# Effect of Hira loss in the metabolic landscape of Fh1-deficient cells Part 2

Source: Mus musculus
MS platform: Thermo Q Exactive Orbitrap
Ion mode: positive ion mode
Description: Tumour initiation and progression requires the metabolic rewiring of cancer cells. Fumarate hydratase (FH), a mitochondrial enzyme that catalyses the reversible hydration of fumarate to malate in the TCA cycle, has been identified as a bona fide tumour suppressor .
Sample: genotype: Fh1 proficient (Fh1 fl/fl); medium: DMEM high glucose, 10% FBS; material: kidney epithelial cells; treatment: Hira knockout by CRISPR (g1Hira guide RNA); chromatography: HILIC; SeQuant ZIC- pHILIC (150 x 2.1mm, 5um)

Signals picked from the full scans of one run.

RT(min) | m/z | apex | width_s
18.76 | 168.946 | 4.1e5 | 42
18.76 | 146.980 | 2.2e5 | 93
18.76 | 180.904 | 1.8e5 | 46
18.76 | 130.050 | 1.3e5 | 222
18.76 | 296.918 | 1.1e5 | 33
18.76 | 111.067 | 1.1e5 | 121
18.78 | 274.910 | 2.8e5 | 31
18.78 | 212.130 | 1.8e5 | 6
18.78 | 212.065 | 1.3e5 | 26
18.78 | 212.057 | 1.1e5 | 6
18.82 | 212.118 | 1.1e5 | 13
18.82 | 340.882 | 1.1e5 | 31
18.87 | 226.904 | 2.0e5 | 49
18.87 | 204.922 | 9.7e4 | 60
18.91 | 89.107 | 1.0e6 | 54
18.93 | 139.050 | 1.0e5 | 135
18.97 | 266.897 | 1.2e5 | 45
18.99 | 186.912 | 2.3e5 | 65
18.99 | 292.908 | 1.0e5 | 47
19.02 | 212.059 | 2.1e5 | 10
19.02 | 212.126 | 1.4e5 | 37
19.04 | 88.076 | 7.5e5 | 64
19.04 | 202.922 | 1.3e5 | 90
19.04 | 212.011 | 1.1e5 | 18
19.06 | 72.081 | 8.9e5 | 13
19.06 | 318.900 | 1.7e5 | 36
19.06 | 150.112 | 1.3e5 | 148
19.08 | 226.937 | 1.2e5 | 74
19.12 | 164.930 | 4.6e5 | 93
19.12 | 142.948 | 4.2e5 | 225
19.14 | 709.933 | 1.1e5 | 8
19.23 | 186.944 | 1.9e5 | 96
19.23 | 180.964 | 1.8e5 | 126
19.25 | 404.236 | 1.5e5 | 109
19.30 | 89.107 | 9.1e5 | 14
19.32 | 212.178 | 1.2e5 | 19
19.34 | 98.984 | 8.3e5 | 62
19.36 | 212.126 | 1.8e5 | 31
19.53 | 89.107 | 8.3e5 | 43
19.53 | 300.195 | 3.9e5 | 83
19.53 | 212.112 | 2.2e5 | 13
19.55 | 262.907 | 1.1e5 | 87
19.57 | 462.146 | 2.0e5 | 184
19.57 | 212.076 | 1.8e5 | 10
19.57 | 238.165 | 1.1e5 | 26
19.62 | 114.091 | 1.2e6 | 8
19.62 | 158.165 | 2.2e5 | 58
19.62 | 308.091 | 1.3e5 | 142
19.64 | 287.149 | 2.1e5 | 229
19.70 | 88.076 | 6.0e5 | 12
19.70 | 72.081 | 6.0e5 | 8
19.70 | 212.117 | 9.8e4 | 18
19.72 | 212.010 | 1.4e5 | 38
19.74 | 224.128 | 1.1e5 | 107
19.79 | 114.091 | 1.2e6 | 15
19.79 | 72.081 | 6.0e5 | 10
19.79 | 220.938 | 1.1e5 | 123
19.87 | 212.078 | 2.1e5 | 20
19.87 | 212.115 | 1.7e5 | 6
19.87 | 141.091 | 1.2e5 | 148
19.94 | 288.225 | 3.4e5 | 222
19.96 | 212.106 | 4.7e5 | 225
19.96 | 212.129 | 2.4e5 | 41
19.96 | 212.057 | 1.3e5 | 52
19.98 | 72.081 | 5.2e5 | 29
19.98 | 212.060 | 2.9e5 | 42
19.98 | 212.182 | 1.3e5 | 10
19.98 | 372.066 | 1.2e5 | 83
19.98 | 270.148 | 1.1e5 | 71
20.00 | 445.165 | 3.2e5 | 73
20.00 | 212.132 | 2.2e5 | 18
20.02 | 200.172 | 3.8e5 | 239
20.04 | 111.117 | 8.5e5 | 144
20.11 | 164.067 | 3.4e5 | 170
20.11 | 196.080 | 2.2e5 | 186
20.11 | 374.063 | 1.3e5 | 90
20.13 | 305.251 | 7.9e5 | 389
20.13 | 215.094 | 2.4e5 | 208
20.13 | 212.081 | 2.2e5 | 111
20.13 | 212.179 | 1.4e5 | 36
20.15 | 88.076 | 5.5e5 | 5
20.15 | 423.183 | 3.5e5 | 71
20.15 | 236.113 | 1.7e5 | 216
20.15 | 212.117 | 1.2e5 | 34
20.17 | 184.073 | 4.1e5 | 144
20.17 | 140.971 | 2.6e5 | 171
20.25 | 271.143 | 8.0e5 | 20
20.27 | 88.076 | 6.3e5 | 8
20.36 | 382.200 | 1.4e5 | 101
20.44 | 88.076 | 5.1e5 | 14
20.44 | 123.040 | 4.6e5 | 165
20.47 | 212.131 | 2.4e5 | 8
20.51 | 98.984 | 7.9e5 | 6
20.59 | 212.078 | 1.5e5 | 5
20.66 | 143.040 | 3.7e5 | 140
20.68 | 212.131 | 1.6e5 | 8
20.70 | 88.076 | 4.0e5 | 11
20.70 | 119.040 | 1.1e5 | 111
20.72 | 177.112 | 1.4e5 | 246
20.76 | 463.147 | 1.1e5 | 61
20.76 | 127.075 | 9.8e4 | 96
20.78 | 97.991 | 1.2e5 | 134
20.83 | 98.984 | 8.2e5 | 12
20.83 | 212.064 | 2.4e5 | 29
20.83 | 212.109 | 1.9e5 | 29
20.89 | 831.111 | 1.8e5 | 13
20.91 | 143.107 | 9.8e4 | 158
20.93 | 102.091 | 6.1e5 | 189
20.93 | 212.103 | 3.5e5 | 29
20.93 | 300.195 | 1.1e5 | 34
20.95 | 372.066 | 1.1e5 | 32
20.98 | 212.081 | 2.1e5 | 52
20.98 | 152.128 | 1.9e5 | 212
20.98 | 830.863 | 1.5e5 | 12
20.98 | 212.112 | 1.3e5 | 15
20.98 | 169.122 | 1.0e5 | 149
21.00 | 212.011 | 1.5e5 | 27
21.00 | 102.055 | 1.4e5 | 120
21.02 | 212.084 | 4.5e5 | 235
21.02 | 218.949 | 1.1e5 | 147
21.02 | 306.254 | 1.0e5 | 57
21.08 | 98.984 | 1.0e6 | 17
21.08 | 286.201 | 1.1e5 | 55
21.08 | 197.017 | 1.0e5 | 96
21.08 | 526.431 | 9.9e4 | 9
21.10 | 406.222 | 1.5e5 | 16
21.10 | 109.101 | 1.3e5 | 223
21.10 | 100.039 | 1.2e5 | 96
21.10 | 482.405 | 1.2e5 | 15
21.12 | 212.127 | 2.1e5 | 61
21.12 | 251.175 | 1.8e5 | 45
21.14 | 220.133 | 1.7e5 | 22
21.14 | 438.379 | 1.4e5 | 13
21.14 | 161.096 | 1.1e5 | 20
21.14 | 185.081 | 1.0e5 | 18
21.17 | 329.159 | 7.0e5 | 11
21.17 | 448.290 | 2.0e5 | 11
21.17 | 506.296 | 2.0e5 | 15
21.17 | 434.274 | 1.5e5 | 10
21.17 | 273.097 | 1.3e5 | 16
21.17 | 380.337 | 1.2e5 | 11
21.17 | 111.008 | 1.2e5 | 28
21.17 | 831.279 | 1.1e5 | 20
21.19 | 361.222 | 9.6e5 | 13
21.19 | 378.248 | 5.2e5 | 14
21.19 | 420.259 | 4.9e5 | 13
21.19 | 441.188 | 2.4e5 | 11
21.19 | 259.154 | 2.1e5 | 19
21.21 | 98.984 | 9.5e5 | 8
21.21 | 394.352 | 1.3e5 | 11
21.21 | 383.204 | 1.0e5 | 14
21.21 | 264.253 | 9.8e4 | 27
21.23 | 310.235 | 1.5e5 | 15
21.23 | 316.248 | 1.3e5 | 9
21.29 | 350.326 | 1.4e5 | 13
21.29 | 336.311 | 1.2e5 | 11
21.29 | 237.196 | 1.1e5 | 37
21.29 | 228.196 | 9.7e4 | 29
21.31 | 98.984 | 8.9e5 | 13
21.31 | 388.227 | 4.2e5 | 18
21.31 | 269.138 | 2.4e5 | 13
21.31 | 290.186 | 2.2e5 | 20
21.31 | 244.227 | 1.5e5 | 14
21.31 | 139.003 | 1.3e5 | 25
21.31 | 261.242 | 1.2e5 | 66
21.33 | 258.279 | 2.5e5 | 11
21.33 | 278.211 | 1.1e5 | 15
21.38 | 208.170 | 5.5e5 | 22
21.38 | 275.258 | 1.8e5 | 20
21.40 | 88.076 | 7.1e5 | 66
21.42 | 205.086 | 1.6e5 | 32
21.42 | 272.258 | 1.0e5 | 14
21.46 | 202.180 | 2.2e5 | 84
21.48 | 220.169 | 2.6e5 | 14
21.48 | 228.232 | 1.6e5 | 17
21.48 | 212.109 | 1.4e5 | 88
21.48 | 212.178 | 1.1e5 | 54
21.51 | 200.201 | 1.8e5 | 18
21.55 | 212.011 | 1.0e5 | 10
21.57 | 230.140 | 1.0e5 | 23
21.63 | 250.988 | 9.9e4 | 33
21.74 | 212.078 | 1.2e5 | 21
21.74 | 831.030 | 1.2e5 | 22
21.91 | 79.021 | 9.3e5 | 17
21.91 | 98.984 | 7.9e5 | 22
21.93 | 88.076 | 6.9e5 | 8
21.93 | 404.187 | 5.9e5 | 39
21.93 | 373.235 | 2.5e5 | 29
22.00 | 372.232 | 8.9e5 | 29
22.02 | 88.076 | 6.3e5 | 5
22.10 | 151.032 | 6.1e5 | 34
22.16 | 98.984 | 7.7e5 | 6
22.21 | 88.076 | 6.7e5 | 17
22.38 | 98.984 | 7.9e5 | 15
22.38 | 88.076 | 6.7e5 | 9
22.48 | 431.198 | 4.7e5 | 48
22.55 | 288.149 | 4.4e5 | 38
22.57 | 98.984 | 7.1e5 | 9
22.59 | 79.021 | 8.2e5 | 17
22.59 | 88.076 | 6.8e5 | 23
22.65 | 98.984 | 6.6e5 | 8
22.78 | 358.216 | 1.5e5 | 42
22.86 | 212.065 | 1.0e5 | 31
22.95 | 88.076 | 6.9e5 | 9
22.99 | 212.128 | 1.5e5 | 23
23.01 | 79.021 | 8.4e5 | 20
23.03 | 212.063 | 1.5e5 | 28
23.06 | 212.124 | 9.9e4 | 18
23.08 | 88.076 | 7.0e5 | 8
23.12 | 98.984 | 7.4e5 | 28
23.12 | 326.378 | 3.5e5 | 48
23.14 | 214.253 | 1.2e5 | 78
23.18 | 88.076 | 6.5e5 | 5
23.27 | 88.076 | 6.2e5 | 5
23.29 | 98.984 | 7.3e5 | 24
23.37 | 212.059 | 1.4e5 | 15
23.42 | 212.091 | 5.4e5 | 18
23.42 | 333.334 | 1.2e5 | 37
23.46 | 79.021 | 8.1e5 | 17
23.48 | 332.331 | 4.2e5 | 54
23.56 | 304.300 | 4.9e5 | 47
23.61 | 88.076 | 6.5e5 | 9
23.63 | 228.268 | 1.0e6 | 32
23.63 | 98.984 | 6.9e5 | 13
23.67 | 212.133 | 1.2e5 | 11
23.76 | 212.060 | 1.5e5 | 20
23.80 | 79.021 | 7.7e5 | 9
23.86 | 88.076 | 6.3e5 | 5
24.01 | 98.984 | 7.3e5 | 18
24.01 | 88.076 | 6.9e5 | 12
24.03 | 79.021 | 9.1e5 | 26
24.27 | 88.076 | 6.4e5 | 18
24.33 | 98.984 | 6.9e5 | 17
24.35 | 212.128 | 1.7e5 | 18
24.35 | 212.112 | 1.1e5 | 11
24.41 | 98.984 | 6.6e5 | 17
24.46 | 79.021 | 8.4e5 | 20
24.46 | 88.076 | 6.5e5 | 8
24.46 | 212.132 | 1.1e5 | 10
24.80 | 98.984 | 6.8e5 | 12
24.86 | 88.076 | 6.4e5 | 27
24.86 | 212.132 | 1.1e5 | 10
